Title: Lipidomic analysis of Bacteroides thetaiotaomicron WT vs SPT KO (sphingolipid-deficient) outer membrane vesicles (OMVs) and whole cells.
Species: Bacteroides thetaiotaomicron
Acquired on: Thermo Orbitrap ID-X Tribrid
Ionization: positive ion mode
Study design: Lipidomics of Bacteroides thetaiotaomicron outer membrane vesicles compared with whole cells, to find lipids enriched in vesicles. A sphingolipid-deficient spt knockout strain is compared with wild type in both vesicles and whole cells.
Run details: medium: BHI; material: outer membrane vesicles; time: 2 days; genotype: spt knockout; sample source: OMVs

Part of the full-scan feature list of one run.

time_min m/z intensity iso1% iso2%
4.25 591.064 8.7e4 20 -
4.25 425.135 8.6e4 - -
4.25 691.305 8.1e4 - -
4.25 555.092 8.0e4 21 -
4.25 753.276 7.6e4 56 -
4.25 258.243 7.0e4 - -
4.25 487.231 6.7e4 - -
4.25 667.050 6.6e4 - -
4.25 585.047 5.5e4 - -
4.25 815.246 5.5e4 - -
4.25 380.337 5.2e4 - -
4.25 356.280 1.5e5 23 -
4.25 492.317 6.9e4 - -
4.25 301.216 6.3e4 - -
4.25 599.062 5.4e4 - -
4.25 280.225 4.8e4 - -
4.26 279.279 2.1e5 22 -
4.26 424.363 1.3e5 22 -
4.26 497.272 1.2e5 28 -
4.26 369.125 1.0e5 22 -
4.26 504.320 8.6e4 - -
4.26 404.337 7.1e4 - -
4.26 664.463 6.6e4 44 -
4.27 444.332 3.1e5 - -
4.27 577.414 7.0e4 - -
4.27 199.169 1.6e5 - -
4.27 468.390 1.2e5 - -
4.27 304.248 1.1e5 - -
4.27 353.266 9.9e4 - -
4.27 542.207 6.0e4 - -
4.28 287.222 1.3e5 - -
4.29 653.406 3.0e5 74 -
4.29 675.419 2.2e5 49 -
4.29 310.936 1.6e5 - -
4.29 482.882 1.5e5 - -
4.29 352.925 1.3e5 - -
4.30 296.921 2.1e5 - -
4.30 338.909 2.1e5 - -
4.30 454.851 1.5e5 - -
4.30 346.908 1.3e5 - -
4.30 406.896 1.3e5 - -
4.30 234.950 1.2e5 - -
4.30 222.112 1.2e5 - -
4.30 315.159 1.1e5 - -
4.30 697.432 1.1e5 - -
4.30 318.876 1.1e5 - -
4.30 386.864 1.1e5 - -
4.30 779.375 9.7e4 131 -
4.30 246.944 8.2e4 - -
4.31 487.185 2.1e5 - -
4.31 546.400 1.8e5 41 -
4.31 400.306 1.7e5 - -
4.31 489.362 1.7e5 - -
4.31 420.912 1.5e5 - -
4.31 1112.671 1.3e5 - -
4.31 620.437 1.3e5 - -
4.31 262.216 1.2e5 - -
4.31 383.279 1.2e5 - -
4.31 488.899 1.1e5 - -
4.31 445.335 1.1e5 - -
4.31 300.225 1.0e5 - -
4.31 634.451 1.0e5 - -
4.31 576.410 2.8e5 - -
4.31 1068.646 2.3e5 - -
4.31 352.319 2.3e5 - -
4.31 599.216 1.9e5 - -
4.31 591.218 1.7e5 - -
4.31 312.326 1.6e5 - -
4.31 414.895 1.6e5 - -
4.31 434.275 1.6e5 - -
4.31 501.248 1.5e5 - -
4.31 556.442 1.2e5 - -
4.31 328.475 1.2e5 - -
4.31 590.426 1.2e5 - -
4.31 332.213 9.2e4 - -
4.31 485.347 8.4e4 - -
4.31 474.884 8.2e4 - -
4.31 512.379 6.3e4 - -
4.31 536.854 6.0e4 - -
4.31 426.879 5.9e4 - -
4.32 461.260 3.3e5 - -
4.32 502.374 2.2e5 - -
4.32 537.246 1.9e5 - -
4.32 585.201 1.8e5 - -
4.32 515.264 1.4e5 - -
4.32 310.310 1.3e5 - -
4.32 458.348 9.4e4 - -
4.32 282.905 9.0e4 - -
4.33 297.046 7.9e4 - -
4.33 477.301 2.8e5 76 -
4.33 848.630 8.9e4 54 -
4.33 426.262 4.7e4 - -
4.34 455.790 7.4e4 - -
4.34 437.194 4.7e4 - -
4.35 324.251 8.1e4 18 -
4.35 302.269 4.6e4 - -
4.35 672.411 2.5e5 46 11
4.35 390.285 2.3e5 19 -
4.35 395.241 1.1e5 28 -
4.35 365.167 6.1e4 - -
4.36 628.385 1.8e5 35 -
4.36 339.157 9.3e4 - -
4.36 401.128 8.1e4 - -
4.37 584.358 1.2e5 36 -
4.37 540.332 6.9e4 - -
4.37 822.394 5.9e4 92 -
4.38 527.305 1.5e5 21 -
4.38 259.165 4.9e4 - -
4.39 299.222 2.3e5 - -
4.39 473.265 5.3e4 - -
4.39 428.301 1.2e5 30 -
4.41 516.353 2.6e5 28 -
4.41 472.327 2.2e5 27 -
4.41 520.312 1.0e5 24 -
4.41 525.267 9.7e4 29 -
4.41 321.204 8.9e4 22 -
4.41 560.379 2.7e5 35 -
4.41 604.406 2.3e5 33 8
4.41 648.432 1.6e5 38 -
4.41 281.295 6.3e4 - -
4.41 326.378 5.9e4 - -
4.41 759.393 5.1e4 49 -
4.42 692.458 1.1e5 39 -
4.42 297.082 1.0e5 - -
4.42 736.484 7.1e4 39 -
4.42 297.046 6.8e4 - -
4.42 355.070 6.6e4 - -
4.42 371.101 6.2e4 - -
4.42 223.064 5.3e4 - -
4.42 389.112 5.1e4 - -
4.42 281.051 5.0e4 - -
4.43 285.242 1.3e5 19 -
4.43 307.224 7.7e4 - -
4.43 305.295 6.1e4 - -
4.43 299.062 5.2e4 - -
4.44 331.173 5.0e4 - -
4.45 294.240 3.0e5 19 -
4.45 272.258 3.0e5 - -
4.46 402.358 2.0e5 23 -
4.46 305.269 1.2e5 - -
4.47 447.149 1.9e5 28 -
4.47 515.136 1.9e5 24 -
4.47 349.295 1.6e5 25 -
4.47 713.319 1.2e5 43 -
4.47 415.183 1.2e5 34 -
4.47 410.348 1.1e5 33 -
4.47 366.322 1.1e5 22 -
4.47 439.150 9.9e4 - -
4.47 382.293 9.7e4 - -
4.47 424.183 8.2e4 - -
4.47 781.307 7.7e4 57 -
4.47 542.426 7.3e4 - -
4.47 583.124 7.2e4 - -
4.47 586.453 5.6e4 - -
4.47 492.170 5.0e4 - -
4.47 675.373 5.0e4 - -
4.47 695.081 5.0e4 - -
4.47 551.107 4.7e4 - -
4.47 349.181 3.2e5 15 -
4.47 501.121 2.5e5 23 -
4.47 397.172 2.4e5 22 -
4.47 577.107 1.8e5 31 -
4.47 400.379 1.7e5 21 -
4.47 454.374 1.4e5 26 -
4.47 465.160 1.3e5 - -
4.47 527.130 1.3e5 21 -
4.47 708.364 1.3e5 - -
4.47 457.193 1.2e5 27 -
4.47 498.400 1.1e5 29 -
4.47 360.311 1.1e5 - -
4.47 563.091 1.1e5 34 -
4.47 605.079 1.0e5 30 -
4.47 697.355 9.6e4 - -
4.47 591.122 9.3e4 - -
4.47 619.095 9.1e4 29 -
4.47 393.321 8.7e4 - -
4.47 541.146 7.9e4 - -
4.47 569.108 7.9e4 - -
4.47 456.209 7.8e4 - -
4.47 447.209 7.0e4 - -
4.47 719.336 6.7e4 - -
4.47 667.050 6.5e4 - -
4.47 352.282 6.4e4 - -
4.47 451.144 6.3e4 - -
4.47 599.062 6.3e4 - -
4.47 260.222 5.9e4 - -
4.47 425.167 5.8e4 - -
4.47 474.310 5.1e4 - -
4.48 613.078 7.7e4 - -
4.48 681.065 7.3e4 - -
4.48 738.442 6.6e4 - -
4.48 466.374 6.4e4 - -
4.48 568.388 5.4e4 - -
4.48 273.262 5.1e4 - -
4.48 287.198 5.0e4 - -
4.48 524.361 7.3e4 63 -
4.48 343.179 5.4e4 - -
4.48 510.400 5.3e4 - -
4.48 509.120 5.2e4 30 -
4.48 441.216 5.1e4 - -
4.49 281.209 1.1e5 - -
4.49 438.379 5.6e4 - -
4.49 303.191 4.7e4 - -
4.50 228.232 2.1e5 12 -
4.50 458.323 1.2e5 48 -
4.50 480.335 1.2e5 51 -
4.50 898.610 1.6e5 59 -
4.50 462.237 7.8e4 - -
4.50 394.329 7.0e4 - -
4.50 817.432 6.1e4 - -
4.50 298.274 5.0e4 - -
4.51 313.274 1.7e5 20 -
4.51 436.309 1.2e5 47 -
4.51 942.636 9.3e4 48 -
4.51 639.460 7.4e4 52 -
4.51 280.263 7.2e4 - -
4.51 321.240 6.7e4 - -
4.51 482.405 6.2e4 - -
4.51 299.258 5.9e4 - -
4.51 347.198 5.2e4 - -
4.51 528.296 5.0e4 - -
4.52 599.217 1.9e5 24 -
4.52 605.234 1.6e5 26 -
4.52 529.280 1.4e5 26 -
4.52 613.232 1.4e5 24 -
4.52 551.262 1.3e5 38 -
4.52 515.264 1.3e5 25 -
4.52 899.563 1.1e5 57 -
4.52 619.249 1.0e5 - -
4.52 883.598 8.0e4 48 -
4.52 641.205 6.8e4 - -
4.52 921.545 6.6e4 67 -
4.52 655.221 6.5e4 - -
4.52 667.204 6.3e4 - -
4.52 543.263 6.3e4 - -
4.52 554.236 6.3e4 - -
4.52 703.175 5.6e4 - -
4.52 394.317 2.5e5 26 -
4.52 411.322 2.4e5 25 -
4.52 906.673 7.9e4 45 -
4.52 681.220 7.9e4 - -
4.52 527.217 4.9e4 - -
4.53 253.128 6.7e4 - -
4.54 315.180 2.9e5 17 -
4.54 463.303 2.3e5 28 -
4.54 455.348 1.4e5 29 -
4.54 291.232 1.2e5 27 -
4.54 529.373 7.6e4 - -
4.54 247.206 6.9e4 - -
4.54 421.316 5.8e4 - -
4.54 426.307 5.6e4 45 -
4.54 352.282 1.3e5 29 -
4.54 507.329 9.5e4 27 -
4.54 330.300 9.0e4 - -
4.54 499.374 6.8e4 51 -
4.54 381.261 6.0e4 - -
4.54 790.552 5.1e4 - -
4.56 377.236 1.3e5 30 -
4.56 746.526 1.2e5 40 -
4.56 365.194 1.0e5 - -
4.56 401.301 9.7e4 - -
4.56 399.218 6.8e4 - -
4.56 316.285 1.8e5 17 -
4.57 300.326 1.2e5 - -
4.57 360.363 5.6e4 - -
4.59 251.047 2.2e5 14 -
4.59 440.277 9.8e4 23 -
4.60 311.294 1.8e5 24 -
4.60 399.272 1.7e5 23 -
4.61 358.332 1.8e5 21 -
4.62 398.363 2.4e5 27 -
4.63 309.240 4.7e4 - -
4.64 352.282 7.6e4 - -
4.66 325.235 7.1e4 - -
4.66 820.600 6.4e4 37 -
4.66 328.321 1.7e5 21 -
4.66 776.574 1.1e5 53 -
4.66 372.347 1.0e5 22 -
4.67 732.547 2.2e5 44 10
4.67 409.280 5.5e4 - -
4.68 548.301 1.7e5 38 -
4.68 589.328 1.4e5 40 -
4.68 509.331 9.6e4 31 -
4.68 271.206 6.5e4 23 -
4.69 513.419 2.8e5 - -
4.69 381.341 1.1e5 - -
4.69 239.149 8.6e4 - -
4.69 454.851 7.0e4 - -
4.69 254.248 6.6e4 - -
4.69 470.396 5.7e4 - -
4.70 384.260 1.2e5 22 -
4.70 309.326 2.4e5 15 -
4.70 253.214 1.3e5 - -
4.70 344.316 5.8e4 - -
4.71 964.715 5.6e4 65 -
4.71 648.468 9.5e4 - -
4.71 340.285 9.3e4 18 -
4.71 345.240 8.8e4 31 -
4.71 439.314 6.7e4 - -
4.71 736.521 4.9e4 42 -
4.72 604.442 7.7e4 37 -
4.72 491.374 6.3e4 63 -
4.72 692.495 6.1e4 39 -
4.73 275.258 1.3e5 - -
4.73 411.311 1.9e5 25 -
4.73 516.390 1.5e5 32 -
4.73 451.363 1.2e5 24 -
4.73 560.416 8.7e4 36 -
4.73 429.198 5.9e4 - -
4.73 544.385 5.7e4 - -
4.73 514.422 5.5e4 - -
4.73 297.240 4.8e4 - -
4.74 385.179 2.0e5 22 -
4.74 548.301 1.8e5 35 -
4.74 589.327 1.7e5 39 -
4.74 363.197 1.3e5 22 -
4.74 447.149 1.2e5 25 -
4.74 329.245 1.2e5 23 -
4.74 336.311 1.1e5 19 -
4.74 443.214 1.1e5 22 -
4.74 515.136 1.0e5 20 -
4.74 461.165 9.5e4 - -
4.74 411.188 9.4e4 19 -
4.74 529.152 8.6e4 - -
4.74 591.123 6.8e4 - -
4.74 473.324 6.7e4 36 -
4.74 358.241 6.2e4 - -
4.74 479.175 5.8e4 - -
4.74 577.107 4.9e4 - -
4.74 541.146 4.9e4 - -
4.74 471.209 4.8e4 - -
4.75 500.358 1.2e5 28 -
4.75 453.330 5.0e4 - -
4.76 305.247 1.2e5 17 -
4.76 565.139 8.3e4 26 -
4.76 327.253 7.3e4 30 -
4.76 327.229 6.7e4 - -
4.77 456.332 3.1e5 29 -
4.77 255.232 2.2e5 19 -
4.77 393.193 2.2e5 20 -
4.77 441.147 2.0e5 15 -
4.77 447.164 2.0e5 22 -
4.77 237.221 1.8e5 18 -
4.77 605.407 1.7e5 34 -
4.77 455.163 1.6e5 19 -
4.77 583.425 1.0e5 - -
4.77 308.256 9.0e4 - -
4.77 673.394 8.2e4 - -
4.77 667.377 7.6e4 - -
4.77 286.274 7.6e4 - -
4.77 537.166 7.4e4 - -
4.77 529.167 7.1e4 - -
4.77 613.093 6.1e4 - -
4.77 290.269 5.9e4 - -
4.77 735.365 5.7e4 - -
4.77 559.122 5.4e4 - -
4.77 545.106 5.3e4 - -
4.77 407.171 2.1e5 - -
4.77 523.150 1.9e5 19 -
4.77 509.135 1.4e5 34 -
4.77 461.180 1.3e5 34 -
4.77 282.204 1.1e5 - -
4.77 515.152 9.3e4 20 -
4.77 551.123 8.4e4 - -
4.77 404.301 8.3e4 - -
4.77 627.109 7.9e4 38 -
4.77 396.167 6.5e4 - -
4.77 242.248 6.4e4 - -
4.77 385.194 5.5e4 - -
4.77 695.097 4.8e4 - -
4.77 409.256 4.8e4 - -
4.78 296.295 1.8e5 18 -
4.79 548.379 7.5e4 - -
4.79 445.327 4.9e4 - -
4.81 367.246 2.5e5 17 -
4.81 435.332 2.3e5 24 -
4.81 369.261 1.5e5 20 -
4.81 391.306 1.3e5 25 -
4.81 413.288 9.3e4 26 -
4.81 209.102 8.1e4 - -
4.81 364.306 5.2e4 - -
4.81 358.891 4.7e4 - -
4.81 253.128 3.0e5 10 -
4.81 457.314 1.2e5 18 -
4.81 455.327 6.5e4 - -
4.81 433.314 6.1e4 66 -
4.81 297.154 5.2e4 - -
4.81 287.237 5.0e4 - -
4.82 760.542 2.2e5 42 13
4.82 312.363 1.1e5 - -
4.82 411.301 5.4e4 60 -
4.82 281.245 5.2e4 - -
4.83 804.569 7.8e4 42 -
4.84 352.321 1.3e5 31 -
4.85 374.303 1.3e5 23 -
4.85 443.313 1.4e5 31 -
4.85 367.179 6.8e4 - -
4.85 305.247 6.1e4 - -
4.85 277.214 5.1e4 - -
4.86 303.230 7.2e4 - -
